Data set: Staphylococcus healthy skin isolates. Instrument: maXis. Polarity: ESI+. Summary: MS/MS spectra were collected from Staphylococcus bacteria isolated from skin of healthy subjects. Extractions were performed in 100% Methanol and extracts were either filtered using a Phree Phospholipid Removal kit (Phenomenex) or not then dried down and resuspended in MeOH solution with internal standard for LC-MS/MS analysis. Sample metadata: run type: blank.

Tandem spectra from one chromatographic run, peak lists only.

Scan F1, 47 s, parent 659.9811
659.986 | 999
625.318 | 106
551.071 | 87
515.468 | 88
498.952 | 110
398.209 | 77
374.121 | 85
358.124 | 85
335.155 | 84
319.843 | 82
289.035 | 128
233.168 | 110
210.067 | 77
161.125 | 98

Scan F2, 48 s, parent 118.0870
118.087 | 999
118.058 | 107

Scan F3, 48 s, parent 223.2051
223.202 | 999
200.928 | 93
177.058 | 218
168.139 | 154
163.051 | 67
151.148 | 110
125.085 | 221
93.068 | 107

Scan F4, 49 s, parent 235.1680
235.170 | 999
231.936 | 99
217.111 | 309
207.055 | 139
195.982 | 136
191.136 | 153
179.114 | 250
111.079 | 131

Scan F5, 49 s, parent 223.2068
223.207 | 999
213.986 | 113
204.147 | 127
186.901 | 33
177.057 | 172

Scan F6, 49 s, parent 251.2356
251.235 | 999
211.137 | 107
207.146 | 94
203.950 | 101
195.054 | 137
193.159 | 137
189.242 | 148
163.098 | 171
125.103 | 107
89.979 | 137

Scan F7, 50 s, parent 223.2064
223.205 | 999
213.792 | 29
205.986 | 129
195.963 | 145
180.111 | 64
178.058 | 66
177.056 | 95
165.054 | 110
149.033 | 66
121.004 | 129
103.062 | 83
99.083 | 127

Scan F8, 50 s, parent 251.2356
251.237 | 999
233.120 | 98
195.172 | 73
195.006 | 55
164.214 | 118
155.918 | 118

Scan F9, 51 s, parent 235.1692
235.173 | 999
230.960 | 75
217.117 | 83
215.024 | 78
213.949 | 58
208.182 | 30
198.987 | 90
187.032 | 82
159.125 | 99
159.063 | 67
138.099 | 83
137.135 | 109
91.056 | 93

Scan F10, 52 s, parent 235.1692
235.168 | 999
219.136 | 87
218.117 | 103
217.146 | 151
217.115 | 145
207.017 | 35
180.078 | 107
177.054 | 157
173.070 | 103
111.045 | 142

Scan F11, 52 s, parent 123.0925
123.092 | 999
95.050 | 195

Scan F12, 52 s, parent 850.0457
809.987 | 86
809.002 | 155
808.961 | 197
808.899 | 107
808.002 | 999
807.924 | 117
675.986 | 190
583.957 | 90
564.963 | 86
563.966 | 110
543.915 | 155
319.939 | 150
299.928 | 161
245.941 | 128
